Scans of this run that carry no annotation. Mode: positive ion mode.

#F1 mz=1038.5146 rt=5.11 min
169.1316	31
183.1475	71
198.1224	24
211.1441	66
217.1349	21
226.1198	100
323.1695	34
410.2410	19
436.2512	26
624.3703	21

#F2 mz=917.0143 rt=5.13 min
110.0723	21
183.1480	45
198.1219	20
211.1431	51
212.1416	16
226.1184	100
323.1691	20
354.1715	24
453.2422	16
624.3686	25

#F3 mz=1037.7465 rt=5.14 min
115.0865	23
183.1501	47
211.1436	39
226.1181	100
226.1574	20
340.1574	20
354.1830	21
436.2566	20
452.2822	19
473.2409	19

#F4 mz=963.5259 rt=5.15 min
169.1310	22
183.1463	25
211.1424	39
217.1292	20
226.1170	100
252.1095	16
323.1701	23
354.1741	25
436.2530	23
453.2494	17

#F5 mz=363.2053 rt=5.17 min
153.0168	6
182.0339	8
183.0696	13
219.0926	28
235.0132	7
237.1024	100
251.1221	6
255.1172	9
260.1095	6
278.0059	8

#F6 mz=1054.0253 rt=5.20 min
115.0850	38
169.1329	47
183.1491	75
203.1208	76
211.1424	77
226.1165	100
323.1725	42
470.2413	36
624.3716	38
777.4249	39

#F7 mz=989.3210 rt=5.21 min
115.0864	25
169.1334	29
183.1490	38
211.1453	34
212.1462	23
226.1193	100
354.1780	20
436.2559	24
507.2228	20
624.3708	23

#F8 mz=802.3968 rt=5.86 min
152.0670	4
220.0359	28
221.0419	4
250.0437	5
268.0607	10
337.2739	100
338.2776	23
430.1060	6
466.1357	4
556.3032	10

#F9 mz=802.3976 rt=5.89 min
134.0612	3
220.0364	26
250.0457	4
268.0609	5
337.2719	100
338.2783	36
339.2792	3
466.1294	4
556.3013	10
557.3101	4

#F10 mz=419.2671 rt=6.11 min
211.0993	13
229.1110	21
247.1214	56
248.1252	6
249.1256	2
265.1317	100
266.1364	8
267.1359	2
283.1425	10
419.2687	3

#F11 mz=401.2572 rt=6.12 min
211.1002	12
229.1102	16
247.1213	66
248.1252	7
249.1535	9
265.1326	100
266.1342	9
267.1339	3
283.1444	10
284.1441	3

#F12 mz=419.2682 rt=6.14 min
211.0996	11
229.1111	19
247.1215	54
248.1263	5
265.1320	100
266.1356	9
283.1415	15
419.2669	3

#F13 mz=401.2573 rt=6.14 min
211.0982	12
229.1099	19
247.1212	56
248.1232	4
249.1540	12
265.1319	100
266.1346	9
267.1290	2
283.1395	19
309.1750	4

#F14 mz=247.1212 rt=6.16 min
88.0267	12
124.9915	10
161.1341	14
211.1053	34
211.1955	10
217.0744	12
229.1108	31
230.1295	11
238.0700	10
247.1212	100

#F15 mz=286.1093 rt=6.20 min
107.0871	5
174.1298	4
211.0998	19
229.1119	14
247.1199	45
248.1220	7
257.2500	5
265.1319	100
266.1339	8
283.1443	9

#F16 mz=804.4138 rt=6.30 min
122.0579	11
220.0381	25
339.2880	100
340.2992	16
540.3113	23
558.3184	83
559.3275	23
588.3268	15
589.3367	11
768.4063	11

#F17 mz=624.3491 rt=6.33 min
337.2714	3
393.9722	3
455.9882	2
475.9912	3
477.9895	4
540.0057	12
558.0151	4
622.0284	100

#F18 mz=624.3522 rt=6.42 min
393.9690	3
413.9768	2
455.9874	3
475.9947	3
477.9896	5
540.0084	13
558.0165	5
622.0286	100

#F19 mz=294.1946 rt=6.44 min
112.0258	13
130.9991	19
149.0101	37
167.0235	29
223.0483	23
239.1310	32
257.1411	36
257.2120	21
275.1512	100
276.1568	15

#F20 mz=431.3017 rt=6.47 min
131.0002	39
149.0114	53
167.0233	68
223.0486	100
257.1396	33
275.1532	95
293.1608	32
294.1965	38
331.1787	74
349.1908	68

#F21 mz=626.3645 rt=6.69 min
234.0534	12
339.2898	16
340.2936	4
351.9655	5
478.9911	8
541.0045	15
572.3283	6
622.0309	9
623.0317	100
624.0314	33

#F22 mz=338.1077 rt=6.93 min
189.0068	20
239.1293	32
255.1000	28
271.0961	58
273.1158	35
275.1530	100
276.1524	26
291.1242	82
293.1611	49
309.1326	42

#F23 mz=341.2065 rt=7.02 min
148.9603	12
170.9937	13
174.9890	26
189.0013	11
257.1417	20
275.1544	100
279.1465	10
281.2455	12
293.1597	23
341.2028	52

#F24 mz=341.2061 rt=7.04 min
134.9958	12
174.9896	14
179.0010	13
189.0049	21
239.1353	26
257.1418	30
275.1516	100
276.1549	15
293.1588	42
341.2064	64

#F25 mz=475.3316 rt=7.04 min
239.1320	16
257.1413	18
258.1470	5
275.1536	100
275.2714	2
276.1553	16
293.1632	68
294.1686	6
311.1763	7
312.1769	3

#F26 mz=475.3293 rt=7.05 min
239.1317	15
240.1399	5
257.1413	16
258.1476	5
275.1537	100
276.1548	12
293.1628	45
294.1676	5
311.1688	5
457.3203	5

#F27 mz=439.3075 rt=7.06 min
239.1299	17
257.1426	19
258.1461	7
275.1527	100
276.1573	10
293.1625	62
294.1654	6
300.1508	3
311.1761	5
353.2019	3

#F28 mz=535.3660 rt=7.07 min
271.1207	4
273.1147	6
291.1259	8
309.1329	8
335.1882	43
336.1926	7
337.2006	4
353.1990	100
354.2032	13
371.2116	8

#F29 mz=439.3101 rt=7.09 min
165.1607	7
233.1503	7
239.1324	14
257.1434	33
258.1430	5
275.1512	100
276.1611	9
285.1903	6
293.1650	48
303.1854	8

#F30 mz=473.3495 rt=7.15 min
112.0272	42
130.9996	25
167.0217	26
217.1257	70
223.0505	100
285.1732	19
303.1833	80
322.2310	36
359.2107	24
377.2177	45

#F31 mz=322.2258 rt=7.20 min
131.0009	21
149.0115	34
167.0216	45
223.0502	21
267.1648	29
268.1660	12
285.1719	44
285.2385	16
303.1824	100
304.1836	17

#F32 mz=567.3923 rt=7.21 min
267.1576	15
283.1560	35
285.1752	18
301.1688	48
302.1744	22
303.1859	100
304.1847	25
321.1964	33
322.1949	14
567.3897	32

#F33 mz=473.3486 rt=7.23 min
149.0123	21
167.0217	30
217.1265	55
223.0477	85
267.1644	21
285.1732	30
303.1838	100
322.2255	55
359.2103	62
377.2206	36

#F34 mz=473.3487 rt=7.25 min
131.0005	32
167.0226	35
217.1252	50
223.0489	100
285.1741	30
303.1841	91
321.1931	28
322.2265	51
359.2125	60
377.2190	48

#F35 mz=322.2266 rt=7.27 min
130.9998	13
149.0101	18
167.0217	28
223.0480	16
229.2118	5
267.1647	16
285.1711	18
286.2395	6
303.1831	100
304.1895	13

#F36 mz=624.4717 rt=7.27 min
217.1263	10
223.0488	6
322.2258	33
322.7274	10
325.2350	100
326.2380	9
359.2099	7
377.2200	6
540.0068	11
622.0287	76

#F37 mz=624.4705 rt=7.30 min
217.1257	6
303.1859	5
321.2392	5
322.2256	24
322.7267	8
325.2345	77
326.2361	6
359.2098	5
540.0067	11
622.0291	100

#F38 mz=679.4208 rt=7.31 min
267.1626	12
285.1759	18
303.1843	100
321.1941	15
341.2002	21
359.2099	46
375.2489	37
376.2511	15
377.2213	14
569.4076	22

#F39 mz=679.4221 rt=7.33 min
267.1615	14
285.1726	27
303.1835	100
304.1859	14
321.1942	18
341.1986	15
359.2110	35
375.2488	32
551.4036	13
569.4091	13

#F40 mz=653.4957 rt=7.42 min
311.1884	3
321.2393	9
322.2477	5
325.2356	44
326.2347	6
329.1950	5
351.2493	100
352.2539	24
367.2175	3
622.0306	4

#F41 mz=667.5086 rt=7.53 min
329.1960	9
337.1090	15
339.2522	51
342.2424	7
351.2488	100
352.2560	53
355.2165	7
367.1856	7
441.2372	7
622.0390	11

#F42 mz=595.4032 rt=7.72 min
301.1967	4
317.1791	71
318.1801	14
319.1707	4
319.2177	3
335.1891	100
336.1951	21
353.1972	2

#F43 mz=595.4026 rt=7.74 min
317.1782	69
318.1831	18
319.1831	6
335.1894	100
336.1918	26
337.1961	3
353.2019	3

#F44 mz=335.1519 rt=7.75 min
140.9831	30
142.9997	22
153.9932	24
155.9885	26
157.0149	35
170.9983	25
174.9908	31
191.0038	23
203.0213	21
317.1780	100

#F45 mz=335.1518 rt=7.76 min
140.9866	31
150.9876	20
153.9915	27
167.0282	22
170.9936	28
174.9902	39
185.0102	24
189.0040	26
227.0579	19
317.1766	100

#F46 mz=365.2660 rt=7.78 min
116.9747	11
148.9606	8
174.9881	8
195.0658	11
236.0561	8
297.1119	7
299.1416	8
309.2784	100
317.1743	8
337.1702	13

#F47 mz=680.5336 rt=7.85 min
112.0267	4
223.0484	5
231.1422	19
350.2571	25
350.7592	10
351.2596	3
353.2660	100
354.2692	8
387.2425	2

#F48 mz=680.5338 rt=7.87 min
112.0271	3
223.0494	4
231.1418	14
350.2573	18
350.7591	7
351.2587	2
353.2661	100
354.2692	7
387.2416	2

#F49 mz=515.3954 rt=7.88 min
112.0262	62
149.0105	26
167.0195	26
223.0486	100
231.1433	65
313.2001	25
331.2143	45
350.2561	53
350.7593	21
387.2427	29

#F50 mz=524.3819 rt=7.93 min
166.9870	21
208.9937	27
241.0215	52
313.2703	72
314.2759	22
402.2170	25
403.2139	48
404.2180	21
405.2099	100
407.2104	35

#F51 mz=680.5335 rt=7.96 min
231.1425	6
350.2569	23
350.7587	10
351.2596	2
353.2657	100
354.2689	8
387.2414	2

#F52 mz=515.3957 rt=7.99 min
149.0131	23
223.0479	82
231.1418	62
295.1958	26
313.2043	34
331.2142	100
350.2584	51
350.7556	28
387.2410	59
405.2518	31

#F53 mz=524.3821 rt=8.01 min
239.2353	29
313.2695	84
314.2830	30
347.1866	26
402.2170	34
403.2115	56
405.2142	100
407.2098	29
423.2254	26
461.2423	27

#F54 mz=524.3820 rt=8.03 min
239.2368	22
241.0235	22
313.2758	74
347.1845	31
403.2122	33
405.2130	100
406.2248	21
407.2058	29
423.2224	23
461.2363	20

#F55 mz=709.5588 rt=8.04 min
184.0760	7
313.2787	3
353.2667	100
354.2687	20
363.2586	3
377.2699	5
379.2833	74
380.2859	20
381.2786	3
383.1718	2

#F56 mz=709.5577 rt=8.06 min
184.0725	3
353.2663	63
354.2693	14
379.2810	100
380.2847	23
381.2868	3

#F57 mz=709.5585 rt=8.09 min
353.2663	40
354.2693	8
379.2816	100
380.2854	22
381.2879	3

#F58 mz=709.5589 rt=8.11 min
353.2663	38
354.2702	7
379.2816	100
380.2856	21
381.2880	2

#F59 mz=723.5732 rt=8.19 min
365.1070	3
367.2825	38
368.2880	9
379.2819	100
380.2847	22
381.2879	3

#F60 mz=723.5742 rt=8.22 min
365.1037	4
365.2663	2
367.2827	42
368.2847	9
369.2915	2
376.7782	2
379.2814	100
380.2848	25
381.2865	4

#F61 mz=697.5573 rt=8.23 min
211.0789	5
335.1429	4
337.1727	8
339.1617	21
353.2646	100
354.2704	16
355.1921	5
367.2822	78
368.2853	10
369.2090	9

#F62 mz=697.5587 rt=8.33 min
339.2834	15
350.7720	8
351.2235	7
353.2665	68
363.2223	13
365.1624	8
367.2783	100
368.2825	26
379.2808	31
380.2894	15

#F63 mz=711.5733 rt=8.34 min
121.0982	8
337.1010	11
345.2105	12
353.2643	26
355.1996	8
363.2243	13
367.2819	100
368.2875	26
379.2848	61
380.2888	18

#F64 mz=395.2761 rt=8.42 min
158.9955	34
173.0099	53
174.9898	100
176.9889	43
185.0089	28
189.0052	74
190.9998	32
191.0151	28
199.0262	30
203.0195	47

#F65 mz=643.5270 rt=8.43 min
121.0170	3
174.9890	3
184.0715	13
209.0955	3
301.2111	3
302.2234	3
313.2696	5
405.2098	13
423.2138	3
643.5278	100

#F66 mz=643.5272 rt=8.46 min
86.0975	7
177.0123	4
184.0730	24
184.1324	4
313.2811	4
315.0088	3
387.1929	3
406.2210	4
407.2168	5
643.5311	100

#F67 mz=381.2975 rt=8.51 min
130.9995	46
170.9937	37
174.9908	61
181.0507	48
185.0138	76
189.0054	100
191.0003	39
199.0250	57
203.0199	70
381.3012	45

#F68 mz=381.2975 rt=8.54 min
131.0004	31
157.0154	37
170.9947	55
174.9900	79
181.0529	30
185.0105	64
189.0047	100
191.0004	30
199.0247	53
203.0198	41

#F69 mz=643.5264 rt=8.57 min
121.0985	1
133.0882	1
172.0152	1
184.0733	3
333.1261	1
361.2616	1
391.3059	2
641.4416	1
641.9393	3
643.5269	100

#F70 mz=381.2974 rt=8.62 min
132.9946	20
149.0125	19
174.9897	20
176.9833	23
185.0114	29
187.0037	24
189.0066	36
199.0249	35
203.0199	24
381.2983	100

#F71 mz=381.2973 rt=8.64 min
130.9975	24
142.9985	28
149.0104	24
167.0352	25
174.9890	56
185.0111	24
189.0057	44
199.0250	46
203.0205	40
381.2963	100

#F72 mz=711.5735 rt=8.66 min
171.0134	4
299.1329	3
323.2870	3
351.2496	7
353.2647	85
354.2665	18
381.2974	100
382.3018	24
384.3055	3
399.1969	3

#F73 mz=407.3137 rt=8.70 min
155.0458	15
166.9972	17
193.0477	15
196.1091	100
198.1001	15
204.9993	20
238.1183	18
241.0191	22
264.2753	25
407.3142	52

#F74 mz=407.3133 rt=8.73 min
119.0865	33
140.9839	31
167.0351	28
170.9922	26
184.0728	100
193.0175	27
196.1124	43
227.0563	31
264.2699	35
407.3114	45

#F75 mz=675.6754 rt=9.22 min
97.1015	8
114.0909	9
177.1601	6
184.0725	55
184.1682	9
240.2291	5
303.3061	14
321.3165	19
338.3408	100
339.3454	22

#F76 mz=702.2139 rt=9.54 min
184.0723	100
223.0638	48
285.0110	41
299.0640	61
303.0221	18
355.0703	73
356.0715	27
359.0274	52
373.0919	21
429.0925	19

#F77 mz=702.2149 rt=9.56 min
184.0732	80
223.0627	36
281.0496	25
299.0623	100
341.0140	21
355.0705	94
356.0703	37
359.0283	52
371.1003	25
429.0873	27

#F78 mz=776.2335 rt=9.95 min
167.0547	37
223.0627	30
285.0103	23
299.0642	69
355.0691	100
356.0709	33
357.0708	35
359.0272	45
361.0249	27
371.1008	40

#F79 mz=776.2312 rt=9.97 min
223.0648	46
225.0406	23
285.0088	23
299.0618	71
341.0187	26
355.0708	100
356.0732	27
359.0303	63
371.1006	44
429.0874	36

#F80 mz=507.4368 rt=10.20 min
181.1549	7
231.7891	10
245.2267	7
252.2721	10
254.2487	12
264.2697	100
283.8039	7
363.7898	10
424.7988	8
487.8099	7

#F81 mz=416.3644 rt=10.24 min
123.0815	4
137.0595	4
150.0676	23
151.0742	100
152.0790	17
164.0801	4
177.0895	6
191.1064	38
205.1212	4
416.3668	29

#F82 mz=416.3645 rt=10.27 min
122.0706	3
123.0784	4
150.0663	20
151.0744	100
152.0787	10
163.1120	3
164.0811	3
177.0909	8
191.1064	29
416.3641	25

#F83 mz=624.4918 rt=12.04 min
331.9514	2
393.9687	3
415.9751	2
455.9883	2
475.9976	3
477.9888	4
540.0050	12
541.0120	2
558.0200	5
622.0291	100

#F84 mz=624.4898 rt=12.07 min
393.9719	2
455.9882	2
475.9948	3
477.9891	5
540.0070	12
558.0161	4
622.0293	100

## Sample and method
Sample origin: Homo sapiens
Acquired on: maXis
Clinical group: healthy
Extract: methanol-water (4:1)
Material: breast milk
Method: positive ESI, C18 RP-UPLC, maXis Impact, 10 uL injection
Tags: breast milk, GNPS, SEED CMI
